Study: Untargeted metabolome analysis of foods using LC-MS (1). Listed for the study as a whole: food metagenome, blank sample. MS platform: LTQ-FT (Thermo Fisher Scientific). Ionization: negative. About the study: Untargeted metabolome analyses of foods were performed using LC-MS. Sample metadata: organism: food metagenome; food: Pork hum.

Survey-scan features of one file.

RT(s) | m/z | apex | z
815 | 665.101 | 2.1e4 | -
815 | 465.103 | 1.4e4 | -
815 | 371.023 | 1.3e4 | -
815 | 611.206 | 1.2e4 | -
817 | 519.157 | 3.5e4 | 1
817 | 303.050 | 1.5e4 | -
817 | 690.533 | 1.2e4 | -
819 | 577.116 | 1.6e4 | 1
821 | 997.129 | 2.0e4 | -
825 | 389.130 | 1.2e4 | -
827 | 381.098 | 2.3e4 | -
827 | 181.072 | 1.3e4 | -
831 | 472.167 | 6.5e4 | 1
831 | 279.060 | 2.1e4 | 1
833 | 530.126 | 2.7e4 | -
835 | 634.220 | 1.5e4 | -
839 | 588.084 | 1.3e4 | 1
842 | 381.098 | 3.4e4 | -
850 | 433.156 | 4.5e4 | 1
852 | 491.115 | 1.9e4 | -
854 | 595.209 | 2.6e4 | 1
854 | 259.023 | 1.5e4 | -
864 | 347.040 | 1.2e4 | -
866 | 865.260 | 4.5e4 | 1
868 | 380.105 | 2.2e4 | -
870 | 439.057 | 2.5e4 | -
872 | 703.207 | 1.5e4 | 1
872 | 661.113 | 1.3e4 | -
877 | 381.098 | 4.9e4 | -
877 | 543.151 | 1.8e4 | 1
877 | 495.019 | 1.6e4 | 1
881 | 499.060 | 2.1e4 | -
881 | 599.113 | 1.4e4 | -
883 | 437.060 | 3.8e4 | 1
883 | 603.154 | 3.0e4 | 1
883 | 781.191 | 1.8e4 | -
883 | 557.019 | 1.2e4 | -
886 | 723.233 | 2.7e4 | -
888 | 541.154 | 5.6e4 | -
888 | 441.101 | 4.8e4 | -
890 | 497.016 | 1.7e4 | -
910 | 1027.313 | 3.1e4 | 1
937 | 1037.342 | 1.2e4 | -
952 | 380.105 | 1.3e4 | -
957 | 577.116 | 1.7e4 | -
960 | 519.157 | 2.5e4 | 1
990 | 322.045 | 2.1e4 | 1
1007 | 1189.367 | 1.2e4 | 1
1009 | 389.130 | 1.4e4 | -
1060 | 447.089 | 1.2e4 | -
1070 | 322.045 | 1.2e4 | 1
1077 | 404.014 | 1.4e4 | 1
1080 | 690.187 | 5.6e4 | 1
1080 | 528.135 | 1.4e4 | 1
1092 | 505.178 | 2.2e4 | 1
1099 | 551.183 | 2.7e4 | -
1106 | 344.128 | 1.6e4 | -
1111 | 389.130 | 2.1e4 | 1
1118 | 749.130 | 1.6e4 | 1
1120 | 369.022 | 6.3e4 | 1
1120 | 1061.202 | 5.2e4 | 1
1120 | 713.153 | 5.1e4 | 1
1120 | 853.225 | 4.9e4 | 1
1120 | 393.046 | 4.1e4 | 1
1120 | 445.017 | 3.9e4 | -
1120 | 1087.099 | 3.7e4 | 1
1120 | 607.070 | 2.8e4 | -
1120 | 415.027 | 2.0e4 | -
1120 | 733.042 | 1.8e4 | -
1120 | 899.148 | 1.6e4 | -
1120 | 793.064 | 1.6e4 | -
1120 | 478.110 | 1.4e4 | -
1120 | 775.027 | 1.4e4 | -
1120 | 815.046 | 1.3e4 | -
1120 | 573.147 | 1.3e4 | -
1120 | 551.101 | 1.2e4 | -
1120 | 785.056 | 1.2e4 | -
1121 | 710.098 | 5.5e4 | 1
1121 | 826.156 | 2.6e4 | 1
1121 | 348.037 | 2.4e4 | -
1121 | 459.054 | 2.2e4 | -
1121 | 689.156 | 1.6e4 | 1
1121 | 739.051 | 1.3e4 | -
1121 | 732.080 | 1.2e4 | -
1124 | 676.106 | 5.3e4 | -
1124 | 653.066 | 4.1e4 | -
1124 | 898.204 | 2.7e4 | -
1124 | 493.062 | 2.3e4 | -
1124 | 305.018 | 2.0e4 | -
1124 | 437.072 | 1.5e4 | -
1126 | 649.150 | 6.3e4 | 1
1126 | 487.097 | 6.3e4 | -
1126 | 650.209 | 3.9e4 | -
1126 | 595.209 | 1.5e4 | -
1128 | 653.140 | 6.8e4 | -
1128 | 539.067 | 6.4e4 | -
1128 | 669.135 | 3.0e4 | 1
1128 | 510.124 | 2.7e4 | -
1128 | 561.049 | 1.5e4 | -
1128 | 692.075 | 1.4e4 | -
